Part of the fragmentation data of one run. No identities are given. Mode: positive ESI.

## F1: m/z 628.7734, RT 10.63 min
mz,intensity
226.954,6
321.332,7
389.257,6
505.345,6
609.427,34
609.758,24
610.090,10
628.773,999

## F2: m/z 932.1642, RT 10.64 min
mz,intensity
157.126,7
226.956,9
505.343,8
621.438,7
902.642,78
903.144,48
903.646,29
904.146,8
930.654,147
932.166,999

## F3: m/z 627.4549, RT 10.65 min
mz,intensity
158.968,533
216.927,598
226.958,999
389.257,449
438.299,356
447.299,435
467.319,443
609.424,735
609.759,733
621.431,448

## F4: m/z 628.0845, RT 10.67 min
mz,intensity
216.922,26
226.951,35
380.244,26
389.250,34
447.288,40
505.326,30
563.371,25
609.409,28
621.410,28
628.084,999

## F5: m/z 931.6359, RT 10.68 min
mz,intensity
175.132,6
505.330,6
563.375,6
737.502,7
902.618,8
903.125,7
931.636,999

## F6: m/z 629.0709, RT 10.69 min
mz,intensity
628.064,81
628.302,5
628.398,75
628.595,10
628.736,919
628.931,7
629.070,999
629.405,646

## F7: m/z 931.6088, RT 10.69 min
mz,intensity
117.087,5
505.313,5
563.352,5
621.393,7
679.432,8
931.608,999

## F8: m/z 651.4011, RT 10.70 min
mz,intensity
337.092,759
338.095,169
628.064,62
628.398,51
628.736,850
629.071,999
629.406,646
629.739,287
630.074,86
630.406,33

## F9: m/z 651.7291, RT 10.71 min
mz,intensity
337.090,769
338.093,145
628.063,47
628.393,41
628.734,909
629.068,999
629.402,655
629.736,263
630.068,114
630.406,29

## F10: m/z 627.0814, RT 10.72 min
mz,intensity
226.942,619
389.233,771
438.271,637
447.274,999
467.288,559
496.308,608
505.314,928
563.353,719
621.391,880
622.392,519

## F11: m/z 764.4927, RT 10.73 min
mz,intensity
226.942,29
438.269,12
496.311,11
525.328,10
744.811,59
745.146,69
745.478,46
745.810,23
746.146,9
764.493,999

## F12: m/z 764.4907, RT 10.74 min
mz,intensity
158.958,10
216.915,8
226.942,35
409.247,12
629.067,9
744.810,58
745.143,55
745.476,26
745.818,18
764.492,999

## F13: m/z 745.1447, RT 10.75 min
mz,intensity
158.956,18
226.940,45
265.951,37
401.912,12
628.732,16
629.063,13
728.473,11
741.472,18
741.977,20
745.145,999

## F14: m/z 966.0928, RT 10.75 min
mz,intensity
226.941,28
930.605,21
931.101,29
931.601,999
931.866,17
932.103,969
932.606,558
933.107,247
933.609,89
934.113,29

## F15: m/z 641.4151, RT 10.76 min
mz,intensity
117.086,259
313.183,265
380.233,292
389.234,613
438.262,307
447.271,939
505.312,999
563.350,665
621.389,736
622.392,349

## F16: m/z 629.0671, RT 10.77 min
mz,intensity
628.060,17
628.393,18
628.533,6
628.599,11
628.733,912
628.924,5
629.067,999
629.401,647

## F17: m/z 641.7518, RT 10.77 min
mz,intensity
117.086,449
175.125,372
331.196,459
389.236,706
447.273,999
505.312,840
506.313,348
563.348,826
621.393,872
622.395,366

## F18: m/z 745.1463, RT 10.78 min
mz,intensity
158.956,15
216.914,14
226.941,47
265.951,55
438.770,15
467.289,16
628.740,20
741.978,20
742.470,22
745.147,999

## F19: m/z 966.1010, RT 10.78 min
mz,intensity
226.942,21
352.878,12
420.864,15
931.605,999
931.904,12
932.106,951
932.608,569
933.109,253
933.605,67
934.125,29

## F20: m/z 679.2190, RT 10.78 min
mz,intensity
216.913,25
226.942,32
337.090,466
338.093,109
365.120,999
366.123,216
367.128,39
628.736,37
647.409,32
648.077,29

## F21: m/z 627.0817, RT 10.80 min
mz,intensity
216.914,653
226.943,715
389.235,954
438.270,525
447.276,999
467.290,576
496.306,442
505.313,795
563.351,952
621.391,760

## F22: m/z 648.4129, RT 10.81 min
mz,intensity
226.940,16
337.091,668
338.096,82
628.734,999
629.069,900
629.404,507
629.736,208
630.069,58
646.734,19
648.416,399

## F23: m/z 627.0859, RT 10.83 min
mz,intensity
216.915,614
226.944,999
389.237,644
409.252,561
438.273,638
447.275,852
467.293,644
505.317,602
563.357,601
621.392,843

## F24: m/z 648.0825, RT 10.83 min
mz,intensity
158.959,12
226.945,19
337.093,586
338.097,80
628.737,646
629.073,608
629.407,364
629.741,136
630.072,20
648.083,999

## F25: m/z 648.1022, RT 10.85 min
mz,intensity
226.950,13
337.103,335
338.106,51
467.306,7
628.757,337
629.091,349
629.424,178
629.760,82
630.095,20
648.103,999

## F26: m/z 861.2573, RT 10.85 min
mz,intensity
226.949,19
409.262,9
438.284,8
496.328,17
525.344,9
822.227,9
841.588,8
857.589,10
859.544,13
861.256,999

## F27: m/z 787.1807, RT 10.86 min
mz,intensity
158.963,26
226.948,64
764.186,898
764.522,999
764.855,619
765.113,26
765.192,452
765.524,180
765.859,57
783.528,32

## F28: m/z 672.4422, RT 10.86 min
mz,intensity
628.756,243
629.091,216
629.425,117
647.429,211
647.769,275
648.103,999
648.437,960
648.773,660
649.106,163
672.441,436

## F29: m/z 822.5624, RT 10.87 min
mz,intensity
226.951,65
409.272,16
525.347,19
764.182,44
764.522,42
764.854,36
765.183,28
805.042,17
819.549,15
822.564,999

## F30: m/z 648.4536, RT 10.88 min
mz,intensity
337.111,207
338.115,29
409.275,6
447.301,7
628.772,91
629.106,103
629.441,54
629.775,17
630.112,6
648.454,999

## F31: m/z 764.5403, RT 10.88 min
mz,intensity
216.927,7
226.956,14
380.254,6
409.274,6
438.295,9
467.320,7
525.361,7
737.512,5
745.196,7
764.540,999

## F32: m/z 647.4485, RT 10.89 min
mz,intensity
337.111,540
338.115,65
438.297,33
467.317,30
621.431,28
628.772,272
629.107,232
629.442,119
629.774,30
647.447,999

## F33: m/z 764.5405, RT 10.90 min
mz,intensity
226.957,14
380.252,6
409.280,5
438.299,8
438.801,6
467.318,10
467.822,6
496.338,6
525.363,7
764.541,999

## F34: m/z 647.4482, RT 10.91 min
mz,intensity
337.112,526
338.115,51
389.259,33
409.275,37
438.298,36
467.318,33
628.770,116
629.105,102
629.441,45
647.447,999

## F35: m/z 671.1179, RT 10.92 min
mz,intensity
265.966,33
647.448,132
647.780,125
648.119,933
648.453,999
648.788,749
649.124,337
649.455,132
649.789,25
651.703,33

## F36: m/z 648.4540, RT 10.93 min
mz,intensity
337.111,59
338.114,7
389.258,5
628.774,8
629.107,8
648.453,999

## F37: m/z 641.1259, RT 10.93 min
mz,intensity
389.260,112
409.276,126
438.298,101
447.304,134
467.320,109
638.103,880
638.437,999
638.773,593
639.107,293
639.437,119

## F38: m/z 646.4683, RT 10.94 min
mz,intensity
337.111,999
409.276,163
438.297,142
447.303,186
467.318,124
496.338,158
505.342,195
563.383,142
621.425,163
628.774,129

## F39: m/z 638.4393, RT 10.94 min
mz,intensity
90.979,105
158.967,277
226.955,580
380.253,162
389.256,153
409.277,116
438.293,111
447.302,120
467.319,218
638.438,999

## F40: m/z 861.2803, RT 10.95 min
mz,intensity
158.969,8
226.955,20
380.255,10
467.315,12
496.337,10
525.357,8
612.425,8
858.602,14
859.530,9
861.279,999

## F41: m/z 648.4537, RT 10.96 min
mz,intensity
337.111,33
338.114,5
447.299,5
648.454,999

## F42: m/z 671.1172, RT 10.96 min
mz,intensity
226.955,19
647.444,49
647.782,44
648.120,933
648.454,999
648.789,678
649.122,365
649.456,147
649.791,37
651.710,21

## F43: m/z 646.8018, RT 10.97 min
mz,intensity
337.110,999
389.258,158
409.275,127
438.295,132
447.299,179
467.316,178
496.342,95
505.343,134
563.387,128
621.428,130

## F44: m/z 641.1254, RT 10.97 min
mz,intensity
380.254,254
389.259,207
409.274,257
438.298,269
447.300,243
467.317,271
638.103,890
638.437,999
638.774,619
639.108,322

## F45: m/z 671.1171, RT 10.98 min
mz,intensity
226.957,21
647.451,31
647.784,27
648.120,928
648.454,999
648.789,650
649.123,313
649.459,123
649.787,29
651.958,14

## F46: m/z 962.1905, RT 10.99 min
mz,intensity
959.675,17
960.179,23
960.482,11
960.683,999
962.187,200

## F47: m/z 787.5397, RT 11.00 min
mz,intensity
226.956,50
764.206,846
764.541,999
764.875,611
765.207,290
765.543,124
765.877,57
783.888,39
784.217,32
785.574,60

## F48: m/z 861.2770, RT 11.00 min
mz,intensity
226.955,18
362.928,9
438.303,12
554.381,11
554.877,9
641.442,9
764.545,11
859.534,9
859.597,9
861.279,999

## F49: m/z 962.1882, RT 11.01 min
mz,intensity
959.672,11
960.184,13
960.683,999
962.189,203

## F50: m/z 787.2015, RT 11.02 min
mz,intensity
764.207,791
764.541,999
764.876,711
765.211,335
765.544,162
765.877,69
783.548,62
783.888,81
784.225,66
785.560,111

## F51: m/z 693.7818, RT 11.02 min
mz,intensity
216.928,97
226.955,182
648.119,999
648.454,886
648.788,552
649.123,293
649.458,106
691.476,361
691.808,439
692.147,290

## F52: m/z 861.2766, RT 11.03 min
mz,intensity
226.956,20
467.315,13
496.339,13
496.841,11
525.355,9
525.871,14
554.380,10
583.395,10
841.592,11
861.279,999

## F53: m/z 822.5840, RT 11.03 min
mz,intensity
216.930,20
226.955,43
764.205,45
764.534,58
764.881,35
765.203,28
786.070,19
805.059,17
819.568,17
822.584,999

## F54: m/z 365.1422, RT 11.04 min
mz,intensity
90.978,527
158.968,384
226.954,157
243.106,96
244.108,28
365.142,999

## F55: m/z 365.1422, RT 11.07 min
mz,intensity
90.978,751
105.040,24
158.967,366
163.079,25
226.956,173
243.100,44
363.227,23
365.141,999

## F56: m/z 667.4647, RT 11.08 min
mz,intensity
226.956,26
648.119,999
648.453,948
648.787,544
649.120,224
649.457,58
649.791,20
651.706,20
664.479,18
667.465,350

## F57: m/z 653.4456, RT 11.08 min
mz,intensity
337.110,999
338.115,182
339.115,39
649.454,65
649.791,176
650.125,107
650.459,37
651.455,231
651.706,343
653.447,82

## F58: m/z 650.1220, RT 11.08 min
mz,intensity
337.110,21
648.118,920
648.453,999

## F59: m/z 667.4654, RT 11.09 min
mz,intensity
226.957,36
648.118,966
648.363,19
648.454,999
648.787,573
649.121,196
649.455,54
664.479,27
665.585,21
667.465,670

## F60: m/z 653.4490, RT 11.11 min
mz,intensity
226.955,43
337.111,999
338.114,201
649.119,29
649.456,52
649.790,126
650.127,79
651.456,259
651.706,361
653.443,48

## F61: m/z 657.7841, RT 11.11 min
mz,intensity
117.093,92
331.216,83
389.258,147
409.275,115
438.293,108
447.302,159
505.341,110
563.383,122
621.426,151
657.785,999

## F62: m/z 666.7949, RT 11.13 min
mz,intensity
226.956,52
648.120,992
648.453,999
648.788,495
649.123,153
649.453,37
651.961,24
663.474,90
664.480,48
666.795,755

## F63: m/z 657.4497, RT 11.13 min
mz,intensity
117.093,64
389.259,116
438.297,80
447.305,167
467.318,87
496.336,78
505.344,157
563.385,106
621.423,118
657.450,999

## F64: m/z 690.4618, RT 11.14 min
mz,intensity
648.121,280
648.452,289
648.789,166
666.792,286
667.130,256
667.465,972
667.801,999
668.135,569
668.469,287
668.806,128

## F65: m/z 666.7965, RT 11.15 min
mz,intensity
226.956,51
648.118,606
648.453,537
648.787,267
649.123,113
649.455,31
651.458,32
663.467,84
664.479,39
666.795,999

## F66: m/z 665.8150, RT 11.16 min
mz,intensity
158.969,57
226.955,215
438.292,93
621.426,60
648.118,999
648.455,746
648.787,236
651.705,89
651.955,67
663.473,402

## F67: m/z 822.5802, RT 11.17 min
mz,intensity
158.966,19
216.925,16
226.955,67
362.933,24
467.315,19
764.211,34
764.536,72
764.873,41
805.296,17
822.582,999

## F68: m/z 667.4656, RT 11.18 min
mz,intensity
648.119,52
648.453,44
648.785,26
649.122,13
664.479,6
667.465,999

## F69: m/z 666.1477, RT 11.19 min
mz,intensity
158.966,202
226.955,235
438.295,191
447.301,225
621.424,157
648.117,999
648.453,845
648.782,315
663.475,561
664.479,254

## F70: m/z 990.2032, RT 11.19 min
mz,intensity
158.970,15
226.957,35
337.110,19
430.921,11
447.903,11
960.680,45
961.186,50
961.684,23
988.694,116
990.205,999

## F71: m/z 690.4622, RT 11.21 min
mz,intensity
666.796,74
667.126,75
667.465,938
667.799,999
668.133,657
668.468,321
668.801,123
669.134,42
688.227,37
688.478,32

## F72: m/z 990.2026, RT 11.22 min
mz,intensity
158.966,10
226.956,36
430.909,10
447.909,15
621.422,10
960.675,20
961.181,23
961.690,19
988.695,58
990.203,999

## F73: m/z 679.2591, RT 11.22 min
mz,intensity
337.109,483
338.113,129
365.141,999
366.143,258
409.273,64
438.292,60
447.297,100
505.342,81
563.386,78
621.425,95

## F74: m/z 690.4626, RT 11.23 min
mz,intensity
226.954,23
666.795,49
667.131,48
667.465,938
667.800,999
668.135,655
668.470,338
668.802,124
669.140,38
688.231,18

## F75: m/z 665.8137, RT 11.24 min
mz,intensity
389.258,412
409.272,369
438.295,397
447.298,395
467.317,434
505.341,326
563.384,350
621.423,290
648.451,362
663.474,999

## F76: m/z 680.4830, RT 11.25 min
mz,intensity
337.110,496
338.112,70
365.141,999
366.144,186
389.257,66
447.302,72
505.340,60
563.386,66
621.431,67
680.473,67

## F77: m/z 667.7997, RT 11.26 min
mz,intensity
666.792,28
667.128,30
667.465,919
667.663,7
667.800,999
668.134,684

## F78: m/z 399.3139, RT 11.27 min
mz,intensity
90.978,32
129.989,105
158.966,21
226.956,19
261.111,22
396.463,57
397.299,34
399.314,999

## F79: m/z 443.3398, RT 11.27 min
mz,intensity
158.966,36
179.075,27
259.041,37
315.106,44
337.111,33
440.516,76
441.320,38
443.341,999

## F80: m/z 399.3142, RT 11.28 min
mz,intensity
90.977,34
129.988,150
197.979,28
396.463,46
397.469,18
399.315,999

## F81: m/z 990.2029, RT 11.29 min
mz,intensity
226.953,11
362.930,6
737.509,8
988.233,6
988.700,12
990.203,999

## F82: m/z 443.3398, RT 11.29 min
mz,intensity
129.990,28
158.964,23
259.034,30
389.177,73
440.520,25
441.326,37
443.340,999

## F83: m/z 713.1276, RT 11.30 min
mz,intensity
226.955,44
667.467,999
667.801,947
668.136,561
668.468,300
668.805,116
710.478,57
710.820,376
711.155,398
711.487,199

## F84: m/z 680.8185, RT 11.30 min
mz,intensity
337.110,426
338.113,65
365.141,999
366.144,166
389.257,110
409.273,66
447.298,142
505.343,118
563.382,97
621.422,100

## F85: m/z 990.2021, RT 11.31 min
mz,intensity
226.955,18
563.386,7
679.471,6
911.638,5
988.699,10
990.202,999

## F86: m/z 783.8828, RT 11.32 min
mz,intensity
226.956,38
265.972,17
667.465,32
667.801,48
764.205,255
764.537,332
764.874,178
765.208,101
765.544,32
783.884,999

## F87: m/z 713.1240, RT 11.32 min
mz,intensity
667.465,999
667.800,952
668.134,662
668.465,257
668.802,149
687.486,48
710.484,71
710.818,374
711.153,406
711.488,333

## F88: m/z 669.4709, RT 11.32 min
mz,intensity
667.464,871
667.798,999

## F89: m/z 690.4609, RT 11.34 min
mz,intensity
667.465,904
667.799,999
668.134,670
668.468,327
668.802,121
669.136,36
686.811,51
687.147,84
687.478,74
687.812,23

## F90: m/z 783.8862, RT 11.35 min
mz,intensity
226.955,39
667.466,30
667.800,30
668.129,17
764.205,176
764.538,182
764.873,133
765.206,54
765.542,22
783.885,999

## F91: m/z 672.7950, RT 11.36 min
mz,intensity
158.968,70
226.955,134
265.967,152
668.131,90
668.469,132
668.801,326
669.138,999
669.469,414
669.804,162
672.794,170

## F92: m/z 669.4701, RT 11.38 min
mz,intensity
667.463,873
667.798,999

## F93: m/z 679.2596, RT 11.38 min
mz,intensity
337.109,463
365.141,999
366.145,216
389.255,147
447.297,178
563.385,161
621.427,156
676.798,607
677.130,710
677.464,640

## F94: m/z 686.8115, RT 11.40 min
mz,intensity
667.465,999
667.683,12
667.799,997
668.133,590
668.468,239
668.802,78
669.135,16
686.811,599

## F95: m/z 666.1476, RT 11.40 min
mz,intensity
226.955,435
389.256,377
409.272,416
447.298,436
505.342,487
563.384,358
621.429,338
662.788,359
663.471,999
664.485,474

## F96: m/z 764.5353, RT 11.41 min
mz,intensity
158.969,15
216.929,28
218.924,14
226.953,56
667.459,17
667.795,21
668.135,11
746.766,13
747.014,18
764.538,999

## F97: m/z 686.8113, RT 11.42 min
mz,intensity
226.954,13
667.316,10
667.465,761
667.638,9
667.798,785
668.133,475
668.465,176
668.800,69
669.134,19
686.810,999

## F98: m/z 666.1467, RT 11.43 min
mz,intensity
226.954,465
380.252,272
389.254,380
409.274,283
438.294,320
467.315,307
563.382,308
662.789,363
663.470,999
664.476,302

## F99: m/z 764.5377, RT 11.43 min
mz,intensity
158.968,34
216.922,18
218.923,16
226.955,91
467.311,19
667.796,18
747.270,17
761.530,17
761.770,17
764.537,999

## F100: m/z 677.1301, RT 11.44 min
mz,intensity
129.989,85
226.956,161
265.966,116
337.109,526
338.114,106
365.139,999
366.143,223
447.294,90
505.340,93
677.130,709

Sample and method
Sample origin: Homo sapiens
Mass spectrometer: impact
Sample: material: feces; method: C18 reverse phase, positive ESI, Bruker Maxis Impact; extract: methanol-water (1:1); clinical group: type 1 diabetes
Dataset: SEED Grants - - Fecal
Accession: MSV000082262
